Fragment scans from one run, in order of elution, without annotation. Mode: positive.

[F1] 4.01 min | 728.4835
184.0754, 100
86.0995, 35
125.0017, 21
185.0774, 5
104.1105, 5

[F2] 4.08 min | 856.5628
184.0755, 100
86.0991, 16
125.0016, 13
185.0792, 6

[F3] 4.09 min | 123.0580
80.0526, 100
123.0579, 71
96.0462, 26
83.0646, 23

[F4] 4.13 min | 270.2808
270.2842, 100
84.0696, 5
251.1660, 5
160.0918, 5
169.0896, 5
175.9829, 5

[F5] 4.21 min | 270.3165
270.3188, 100
128.0666, 14
135.1215, 13
104.0607, 12
156.1363, 12
123.0814, 11
148.0899, 11
223.1390, 11
201.1606, 7
107.0826, 5

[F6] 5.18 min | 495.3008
495.3013, 100
184.0745, 48
86.0990, 35
104.1098, 35
124.9995, 22
87.1007, 10
139.0992, 10
475.3284, 9
134.1051, 9
84.0477, 8

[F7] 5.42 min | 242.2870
242.2853, 100
124.1214, 12
129.0498, 10
130.0784, 10
106.0777, 5

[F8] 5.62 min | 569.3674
184.0737, 100
425.3224, 59
569.3657, 31
85.0313, 26
185.0817, 25
103.0400, 18
137.1298, 17
115.0770, 17
566.3760, 16
426.3304, 15

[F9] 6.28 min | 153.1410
153.1390, 100
111.0604, 11
136.0740, 10
111.0926, 5

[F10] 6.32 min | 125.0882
125.0884, 100
83.0632, 59
107.0636, 57

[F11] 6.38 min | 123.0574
123.0575, 100
80.0524, 98
83.0628, 35
96.0472, 17
97.0499, 5

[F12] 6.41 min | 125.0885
125.0848, 100
107.0625, 48
83.0608, 36
109.1044, 30
96.0470, 26
80.0524, 20
79.0565, 19

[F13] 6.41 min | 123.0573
80.0514, 100
123.0571, 80
83.0618, 20
78.0351, 7
95.9755, 5

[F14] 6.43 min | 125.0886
83.0614, 100
125.0868, 95
107.0632, 41
102.9571, 12

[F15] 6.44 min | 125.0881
83.0624, 100
107.0618, 40
84.0467, 34
80.0517, 15
106.0669, 11
108.0645, 11
81.0490, 9

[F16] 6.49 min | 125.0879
125.0864, 100
83.0645, 78
97.0804, 19

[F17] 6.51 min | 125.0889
125.0884, 100
83.0616, 39
101.9512, 13
108.0644, 12
107.0629, 12
105.0434, 11
84.0471, 10

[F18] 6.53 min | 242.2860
242.2890, 100
129.0485, 33
124.9955, 22
93.0716, 14
199.0959, 14
199.1230, 13
240.0046, 12
102.0967, 11
121.0813, 11
135.0722, 9

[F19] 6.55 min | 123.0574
80.0520, 100
123.0588, 57
83.0644, 19
84.0600, 9
81.0569, 9
107.0614, 7
84.0462, 7

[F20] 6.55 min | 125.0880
125.0883, 100
83.0623, 43
80.9112, 28
84.0861, 26
107.0618, 21
108.0635, 20
80.0521, 16

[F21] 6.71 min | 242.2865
242.2877, 100
84.0839, 9
153.0916, 7
137.0975, 7

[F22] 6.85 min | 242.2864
242.2880, 100
132.0817, 18
131.0356, 17
159.0584, 13
198.0952, 12
173.1241, 12
168.0579, 11
110.0997, 10
157.0878, 10
223.1678, 10

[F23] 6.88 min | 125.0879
83.0643, 100
107.0618, 48
84.0496, 29
81.0564, 15
97.0486, 15
84.0642, 13
97.0813, 13
80.0500, 11
82.0640, 6

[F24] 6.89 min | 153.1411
153.1422, 100
125.1113, 23
112.0534, 11
110.0738, 10
112.0770, 7

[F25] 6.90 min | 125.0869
83.0626, 100
84.0512, 20
107.0637, 12
81.0543, 10
96.0467, 10
80.0434, 9

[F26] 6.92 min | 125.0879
83.0639, 100
125.0894, 30
107.0615, 13
84.0572, 12
111.0320, 8
96.0866, 7
97.0748, 5

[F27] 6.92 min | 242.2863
242.2871, 100
145.0474, 22
160.0911, 13
98.9898, 10
144.0540, 10
131.0278, 5

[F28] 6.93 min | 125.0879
83.0623, 100
125.0869, 83
107.0654, 28
84.0564, 18
81.0594, 15
96.0468, 9

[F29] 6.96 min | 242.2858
242.2874, 100
105.0771, 13
182.0836, 13
129.0484, 12
145.0813, 12
186.1031, 12
107.0754, 11
113.0207, 10
195.1480, 9
226.2144, 7

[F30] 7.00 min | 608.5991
264.2713, 100
184.0758, 46
250.2563, 35
265.2739, 21
590.5882, 16
125.0044, 14
81.0738, 13
282.2740, 12
96.0835, 10
82.0677, 9

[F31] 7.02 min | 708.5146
495.2656, 100
439.2044, 73
327.0784, 50
383.1410, 46
607.3917, 40
551.3293, 39
496.2695, 30
663.4498, 29
608.3952, 27
251.0468, 24

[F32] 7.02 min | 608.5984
264.2696, 100
184.0740, 41
250.2551, 31
82.0678, 22
265.2724, 19
86.0995, 17
282.2841, 15
125.0009, 13
590.5888, 11
252.2666, 8

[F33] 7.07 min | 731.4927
184.0751, 100
686.4377, 28
687.4422, 21
86.0988, 19
125.0014, 17
185.0803, 5
383.1409, 5
688.4471, 4

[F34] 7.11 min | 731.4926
184.0760, 100
687.4429, 25
686.4433, 24
125.0015, 20
86.0996, 20
185.0803, 6
383.1408, 5
87.0465, 5
495.2672, 4
327.0794, 4

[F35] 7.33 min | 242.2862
242.2876, 100
131.0311, 15
224.0906, 12
158.0953, 8
168.0588, 7
95.0884, 7
129.0504, 7
145.0491, 7
95.0106, 6
86.1052, 6

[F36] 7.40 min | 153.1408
153.1420, 100
96.0851, 10
98.0932, 9
125.0718, 7
111.0965, 6
107.0625, 6
94.0675, 6
125.1100, 5
124.0896, 4

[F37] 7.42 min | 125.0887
83.0629, 100
125.0865, 97
84.0605, 21
95.0692, 15
97.0499, 12
107.0581, 12
81.0470, 10

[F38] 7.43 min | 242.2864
242.2880, 100
145.0450, 16
129.0482, 15
80.0541, 11
199.2277, 11
162.0902, 10
109.0556, 9
223.1620, 9
111.0395, 8
121.1014, 8

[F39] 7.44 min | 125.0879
83.0635, 100
125.0886, 78
84.0575, 45
84.0866, 7
107.0661, 7
79.0369, 5
82.0633, 5

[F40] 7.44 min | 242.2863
242.2881, 100
129.0462, 15
131.0284, 11
201.1127, 11
79.0586, 11
111.0384, 10
148.0778, 9
113.0202, 9
92.0403, 8
169.0570, 8

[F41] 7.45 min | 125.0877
83.0631, 100
125.0870, 86
107.0659, 43
84.0584, 28
84.0464, 22
80.0548, 15
85.0455, 13
97.0778, 12
81.0517, 10
82.0628, 4

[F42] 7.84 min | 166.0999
124.0895, 100
125.0777, 22
83.0640, 17
84.0436, 14
166.0980, 9
123.0997, 8
148.0861, 6
149.0700, 6
116.9691, 5
147.0548, 4

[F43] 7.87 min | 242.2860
242.2873, 100
145.0452, 13
119.0679, 12
117.0769, 11
169.0780, 9
121.0632, 8
131.0470, 7
203.1017, 7
113.0174, 7
79.0235, 6

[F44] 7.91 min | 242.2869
242.2876, 100
129.0547, 11
145.0435, 9
118.0803, 7
114.0659, 7
161.0870, 7
158.0600, 6
225.1384, 6
130.0492, 6
184.0603, 6

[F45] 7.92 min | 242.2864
242.2880, 100
129.0500, 17
113.0193, 12
214.1028, 10
105.0449, 10
145.0465, 8
213.1122, 7
85.1019, 6
91.0235, 6
131.0741, 5

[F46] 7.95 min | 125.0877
83.0621, 100
125.0856, 77
84.0538, 17
108.0678, 14
107.0641, 12
82.0677, 11
106.0692, 9
78.0364, 7

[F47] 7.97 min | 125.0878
83.0634, 100
125.0847, 81
107.0620, 11
84.0559, 11
95.0759, 9

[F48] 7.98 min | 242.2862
242.2878, 100
182.0986, 15
79.0549, 15
109.1018, 14
119.0897, 12
116.0645, 11
129.0470, 9
187.1093, 9
84.0463, 9

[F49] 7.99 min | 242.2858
242.2875, 100
129.0487, 28
93.0716, 21
95.0883, 19
183.0674, 13
148.0713, 11
95.0607, 10
147.0855, 10
135.1193, 7
226.2085, 5

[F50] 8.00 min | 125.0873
83.0628, 100
125.0878, 83
84.0461, 28
84.0615, 21
85.0459, 9
85.0747, 8
86.0360, 8
98.0666, 8
107.0595, 7
84.0839, 7

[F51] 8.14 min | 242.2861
242.2877, 100
156.0576, 16
172.0818, 15
213.1099, 14
81.0722, 14
82.0627, 13
151.0283, 13
201.1378, 11
208.1717, 11
129.0502, 10

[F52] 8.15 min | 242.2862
242.2879, 100
113.0204, 10
168.0579, 8
91.0586, 7
111.0385, 7
150.0611, 7
157.0913, 7
185.0823, 7
107.0614, 7
205.1140, 7

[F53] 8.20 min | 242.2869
242.2874, 100
129.0508, 20
131.0346, 12
145.0426, 12
169.0615, 11
200.1245, 11
118.0658, 9
79.0573, 9
159.0629, 9
146.0622, 9

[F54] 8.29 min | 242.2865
242.2872, 100
129.0529, 24
95.0913, 11
115.0065, 9
109.0918, 9
133.0779, 7

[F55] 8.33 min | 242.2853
242.2880, 100
159.0770, 12
145.0450, 11
229.1834, 10
129.0463, 9
239.9512, 8
121.1001, 7
201.0727, 7
119.0299, 6
182.1650, 6

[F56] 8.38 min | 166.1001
124.0881, 100
83.0622, 38
148.0912, 35
123.0969, 19
125.0867, 13
96.0722, 12
84.0497, 11
136.1094, 9
147.0895, 9
103.0570, 9

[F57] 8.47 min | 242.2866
242.2888, 100
129.0586, 10
153.0604, 7
142.0641, 7
116.0621, 6
95.0098, 6
173.0782, 5
203.1101, 5
159.0850, 4

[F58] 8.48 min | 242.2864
242.2884, 100
129.0488, 14
183.0977, 10
86.0991, 9
158.0730, 7
215.1415, 6
155.0639, 6
199.0996, 6
221.1487, 5
223.1618, 5

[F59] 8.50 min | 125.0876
125.0869, 100
83.0628, 60
84.0610, 12
107.0618, 6
80.0501, 6
108.0640, 6
105.0468, 5

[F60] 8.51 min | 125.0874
83.0630, 100
125.0868, 79
84.0586, 38
107.0609, 13
81.0564, 8
100.9496, 7

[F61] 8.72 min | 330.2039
165.1171, 100
124.0889, 70
83.0622, 50
207.1292, 22
148.0902, 21
107.0621, 15
190.1013, 13
125.0900, 11
182.0737, 10
208.1275, 9

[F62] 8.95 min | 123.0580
123.0563, 100
80.0519, 45
96.0461, 14
116.9746, 14
78.0370, 6

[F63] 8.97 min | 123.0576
80.0527, 100
123.0571, 54
96.9025, 10
80.9336, 9
96.0438, 9
101.9551, 9
98.9412, 6
83.0640, 6

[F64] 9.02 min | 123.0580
123.0564, 100
80.0515, 36
100.0094, 9
96.0494, 8

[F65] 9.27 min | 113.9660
90.9499, 100
108.9603, 22
100.9456, 20
113.9693, 6
100.0089, 5
107.9661, 4

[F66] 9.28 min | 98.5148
96.0125, 100
75.0006, 62
87.0084, 53
84.0044, 42
90.9482, 34
93.0097, 34
92.9440, 29
97.0113, 24

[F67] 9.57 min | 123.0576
123.0573, 100
80.0520, 92
106.0286, 12
99.9486, 12
96.0480, 9
117.9562, 6

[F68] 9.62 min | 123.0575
123.0576, 100
80.0530, 59
96.0482, 24
79.0464, 9
93.0714, 6
79.0002, 6
106.0344, 4
99.9485, 4
105.0471, 3

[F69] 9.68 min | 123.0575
123.0575, 100
80.0517, 57
96.0474, 13
79.0438, 5
99.0085, 5

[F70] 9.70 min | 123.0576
80.0521, 100
123.0585, 79
96.0453, 12
78.0376, 9
111.0352, 8
106.0312, 6
95.0630, 5

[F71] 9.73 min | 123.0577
123.0571, 100
80.0513, 66
96.0484, 26
79.0336, 6
81.0579, 6
81.0734, 5
106.0296, 5
78.0359, 4

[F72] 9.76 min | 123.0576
123.0574, 100
80.0529, 48
96.0452, 18
117.0080, 7
95.0878, 7
81.0563, 6
108.9595, 5
95.0600, 4
106.0312, 4

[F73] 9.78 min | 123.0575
123.0576, 100
80.0525, 65
96.0452, 18
78.0381, 9
88.0258, 6
106.0336, 4

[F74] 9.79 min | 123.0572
80.0518, 100
123.0567, 88
96.0450, 9
78.0363, 7
81.0577, 7

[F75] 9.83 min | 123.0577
123.0575, 100
80.0533, 62
96.0472, 18
95.0524, 6
106.0075, 5
78.0365, 5
106.0305, 5
97.0098, 4
79.0715, 4
85.0546, 3

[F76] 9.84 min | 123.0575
123.0576, 100
80.0522, 70
96.0442, 14
81.0742, 9
81.0540, 6
78.0379, 5
105.0469, 5
99.0071, 4

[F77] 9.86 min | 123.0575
123.0566, 100
80.0522, 83
96.0467, 34
78.0356, 9
81.0544, 3

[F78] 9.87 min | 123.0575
123.0583, 100
80.0515, 80
78.0346, 25
96.0440, 18

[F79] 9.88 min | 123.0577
123.0568, 100
80.0514, 52
96.0472, 22
97.0087, 10
78.0371, 5

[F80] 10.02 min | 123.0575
123.0570, 100
80.0530, 48
78.0376, 26
96.0465, 11
95.0445, 4

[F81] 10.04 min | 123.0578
123.0573, 100
80.0532, 92
96.0476, 13
78.0382, 10

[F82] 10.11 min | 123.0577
123.0592, 100
80.0522, 86
96.0492, 39
99.0076, 11
79.0459, 7
78.0371, 7

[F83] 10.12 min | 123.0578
80.0521, 100
123.0570, 95
96.0492, 16
78.0366, 15

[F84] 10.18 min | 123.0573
123.0576, 100
80.0526, 42
96.0453, 18
81.0479, 4
105.0468, 2

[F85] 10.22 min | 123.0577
123.0569, 100
80.0535, 72
96.0482, 13
99.0068, 9
106.0720, 6
93.8683, 6
97.0095, 6
121.0413, 4

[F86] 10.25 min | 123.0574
123.0559, 100
80.0524, 63
96.0468, 24

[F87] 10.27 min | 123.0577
123.0580, 100
80.0522, 76
78.0372, 10
95.0529, 5
106.0295, 5

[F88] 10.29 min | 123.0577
123.0567, 100
80.0524, 72
96.0468, 42
108.0240, 8

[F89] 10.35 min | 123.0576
80.0532, 100
123.0573, 82
96.0499, 20
78.9997, 9
78.0368, 8
106.0299, 7
81.0534, 5
103.0545, 4

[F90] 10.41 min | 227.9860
136.9556, 100
186.9589, 37
90.9516, 29
181.9509, 28
181.1252, 22
135.9487, 21
118.9430, 20
163.9350, 20
114.9749, 19
102.9770, 18

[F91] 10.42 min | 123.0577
80.0522, 100
123.0578, 66
96.0461, 34
78.0355, 9
97.0105, 7

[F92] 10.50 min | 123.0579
123.0575, 100
80.0519, 79
96.0483, 21
78.0363, 4
97.0477, 4
81.0551, 3

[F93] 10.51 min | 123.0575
80.0524, 100
123.0581, 91
96.0452, 30
78.0375, 12
80.9949, 6

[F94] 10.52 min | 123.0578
123.0570, 100
80.0524, 52
96.0485, 10
78.0381, 8
111.0328, 4

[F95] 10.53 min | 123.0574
80.0529, 100
123.0570, 94
78.0369, 13
81.0548, 5
96.0471, 5

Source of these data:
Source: Mus musculus
Acquired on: maXis
Health: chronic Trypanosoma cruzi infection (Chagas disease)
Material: heart tissue
Data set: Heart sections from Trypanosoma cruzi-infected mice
